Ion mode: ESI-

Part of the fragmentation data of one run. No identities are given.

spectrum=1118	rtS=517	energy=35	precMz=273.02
- (173.02 0.054)
- (200.96 0.052)
- (204.91 1.000)
- (205.99 0.080)
- (226.80 0.255)
- (227.84 0.056)
- (230.97 0.055)
- (240.90 0.829)
- (241.95 0.050)

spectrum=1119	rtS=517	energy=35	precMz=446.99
- (205.04 0.238)
- (304.91 0.051)
- (347.87 0.088)
- (362.77 0.129)
- (378.78 0.090)
- (379.79 0.069)
- (388.90 0.047)
- (400.03 0.087)
- (400.82 0.231)
- (401.86 0.426)
- (402.80 0.097)
- (403.92 0.090)
- (414.83 1.000)
- (415.71 0.158)
- (428.87 0.072)

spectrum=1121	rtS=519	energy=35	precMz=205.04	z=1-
- (110.88 0.584)
- (143.05 0.049)
- (172.87 1.000)

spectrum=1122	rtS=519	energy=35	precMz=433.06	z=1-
- (191.09 0.056)
- (205.03 0.110)
- (206.96 0.052)
- (304.10 0.061)
- (347.82 0.274)
- (348.95 0.131)
- (365.00 0.052)
- (365.91 0.047)
- (368.91 0.109)
- (385.70 0.048)
- (386.81 0.110)
- (387.89 0.048)
- (388.83 0.042)
- (400.87 1.000)
- (402.04 0.163)

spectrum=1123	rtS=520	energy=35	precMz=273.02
- (172.92 0.082)
- (204.93 1.000)
- (205.99 0.061)
- (226.95 0.302)
- (227.96 0.064)
- (228.88 0.055)
- (230.99 0.046)
- (240.92 0.935)

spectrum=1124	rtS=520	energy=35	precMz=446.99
- (172.88 0.053)
- (205.01 0.184)
- (306.98 0.072)
- (347.92 0.099)
- (362.79 0.102)
- (377.82 0.057)
- (378.70 0.067)
- (399.86 0.089)
- (400.83 0.148)
- (401.90 0.415)
- (402.86 0.118)
- (403.87 0.069)
- (414.80 1.000)
- (415.88 0.105)

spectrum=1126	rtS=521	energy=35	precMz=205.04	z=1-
- (110.90 0.614)
- (143.01 0.067)
- (172.90 1.000)

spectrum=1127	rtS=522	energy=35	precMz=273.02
- (172.84 0.049)
- (204.94 1.000)
- (206.04 0.051)
- (226.84 0.201)
- (228.84 0.043)
- (240.82 0.759)
- (241.86 0.065)

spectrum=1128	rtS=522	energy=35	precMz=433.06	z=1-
- (205.03 0.159)
- (206.98 0.056)
- (303.99 0.091)
- (347.90 0.290)
- (348.90 0.180)
- (349.80 0.049)
- (364.87 0.061)
- (368.89 0.047)
- (385.83 0.050)
- (386.91 0.109)
- (387.95 0.044)
- (388.88 0.060)
- (400.90 1.000)
- (402.04 0.142)

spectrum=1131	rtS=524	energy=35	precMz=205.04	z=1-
- (110.92 0.666)
- (142.98 0.072)
- (172.83 1.000)

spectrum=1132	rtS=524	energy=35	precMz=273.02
- (172.93 0.045)
- (204.97 1.000)
- (205.95 0.055)
- (226.77 0.203)
- (227.84 0.044)
- (228.81 0.066)
- (240.81 0.760)
- (241.86 0.058)
- (255.10 0.041)

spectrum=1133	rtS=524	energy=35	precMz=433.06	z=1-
- (204.96 0.094)
- (207.01 0.074)
- (226.98 0.043)
- (304.02 0.074)
- (347.90 0.337)
- (348.91 0.183)
- (349.86 0.047)
- (363.83 0.067)
- (364.91 0.069)
- (365.80 0.040)
- (368.87 0.073)
- (385.49 0.047)
- (386.66 0.072)
- (387.57 0.054)
- (388.90 0.052)
- (391.03 0.047)
- (400.87 1.000)
- (402.00 0.111)

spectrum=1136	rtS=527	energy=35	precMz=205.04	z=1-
- (110.88 0.677)
- (143.02 0.067)
- (172.91 1.000)
- (173.98 0.044)

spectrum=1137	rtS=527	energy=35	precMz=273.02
- (172.99 0.042)
- (187.92 0.043)
- (204.95 1.000)
- (206.00 0.054)
- (226.93 0.186)
- (227.90 0.064)
- (228.80 0.060)
- (230.92 0.064)
- (240.85 0.670)
- (241.83 0.065)

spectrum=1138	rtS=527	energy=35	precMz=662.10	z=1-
- (454.89 0.066)
- (540.01 0.976)
- (600.26 1.000)
- (601.34 0.297)
- (602.40 0.066)
- (613.77 0.049)
- (614.76 0.067)
- (616.66 0.054)
- (617.63 0.048)

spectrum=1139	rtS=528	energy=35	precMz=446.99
- (204.97 0.271)
- (304.38 0.047)
- (305.08 0.067)
- (347.93 0.128)
- (362.77 0.064)
- (378.85 0.145)
- (380.00 0.069)
- (388.89 0.044)
- (399.39 0.070)
- (400.77 0.250)
- (401.91 0.535)
- (402.78 0.070)
- (403.83 0.047)
- (414.84 1.000)
- (415.91 0.109)
- (428.26 0.057)
- (428.89 0.053)

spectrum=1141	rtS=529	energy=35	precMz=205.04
- (110.92 0.694)
- (143.00 0.063)
- (172.91 1.000)

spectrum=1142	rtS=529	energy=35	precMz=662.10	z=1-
- (539.94 1.000)
- (599.64 0.131)
- (600.30 0.635)
- (601.36 0.246)
- (614.59 0.077)
- (615.68 0.052)

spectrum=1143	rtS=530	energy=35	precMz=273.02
- (172.91 0.043)
- (187.96 0.064)
- (204.92 1.000)
- (205.96 0.087)
- (226.82 0.284)
- (227.76 0.055)
- (228.99 0.068)
- (231.00 0.055)
- (240.83 0.729)
- (241.87 0.063)

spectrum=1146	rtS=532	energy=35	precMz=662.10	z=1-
- (540.01 1.000)
- (599.30 0.047)
- (600.30 0.657)
- (601.32 0.229)

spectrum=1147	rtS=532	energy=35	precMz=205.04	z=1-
- (110.92 0.698)
- (112.00 0.040)
- (142.92 0.058)
- (158.90 0.042)
- (172.84 1.000)

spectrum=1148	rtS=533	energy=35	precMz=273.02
- (172.81 0.044)
- (187.99 0.061)
- (204.94 1.000)
- (205.92 0.078)
- (226.86 0.222)
- (227.78 0.066)
- (228.88 0.072)
- (231.00 0.044)
- (240.87 0.623)
- (241.98 0.055)
- (253.98 0.066)

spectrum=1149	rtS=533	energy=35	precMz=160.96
- (70.99 0.048)
- (72.88 0.091)
- (82.94 0.082)
- (84.69 0.053)
- (86.92 0.078)
- (88.93 0.226)
- (96.95 0.200)
- (99.14 0.062)
- (100.99 0.365)
- (112.93 1.000)
- (114.92 0.068)
- (116.06 0.058)
- (116.90 0.046)
- (124.96 0.459)
- (130.85 0.777)
- (132.98 0.191)
- (143.00 0.396)
- (160.91 0.539)

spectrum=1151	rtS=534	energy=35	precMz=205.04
- (110.90 0.625)
- (142.95 0.064)
- (160.89 0.041)
- (172.91 1.000)

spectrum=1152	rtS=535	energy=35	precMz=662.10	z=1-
- (540.09 0.799)
- (541.04 0.042)
- (599.73 0.130)
- (600.36 1.000)
- (601.38 0.289)
- (602.37 0.065)
- (614.68 0.048)
- (615.66 0.043)
- (616.71 0.078)

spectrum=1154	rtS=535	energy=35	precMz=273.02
- (172.98 0.041)
- (204.92 1.000)
- (206.03 0.097)
- (226.30 0.046)
- (226.95 0.201)
- (227.92 0.057)
- (228.82 0.107)
- (229.90 0.051)
- (230.89 0.064)
- (240.90 0.683)
- (241.86 0.044)
- (254.03 0.115)

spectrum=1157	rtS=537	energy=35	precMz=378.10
- (271.99 0.041)
- (305.99 1.000)
- (307.03 0.109)
- (332.75 0.144)
- (333.82 0.040)
- (334.84 0.057)
- (360.01 0.042)

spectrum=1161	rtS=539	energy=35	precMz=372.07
- (184.05 0.047)
- (274.02 1.000)
- (275.10 0.091)
- (281.95 0.086)
- (299.96 0.221)

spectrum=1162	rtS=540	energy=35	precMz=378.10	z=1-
- (222.79 0.065)
- (226.63 0.119)
- (254.00 0.131)
- (271.97 0.147)
- (275.02 0.050)
- (306.08 1.000)
- (316.90 0.057)
- (334.91 0.190)
- (341.57 0.046)
- (350.83 0.145)
- (358.88 0.094)
- (359.97 0.377)
- (361.65 0.088)

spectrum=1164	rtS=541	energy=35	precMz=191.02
- (110.92 1.000)
- (111.99 0.059)
- (172.82 0.197)
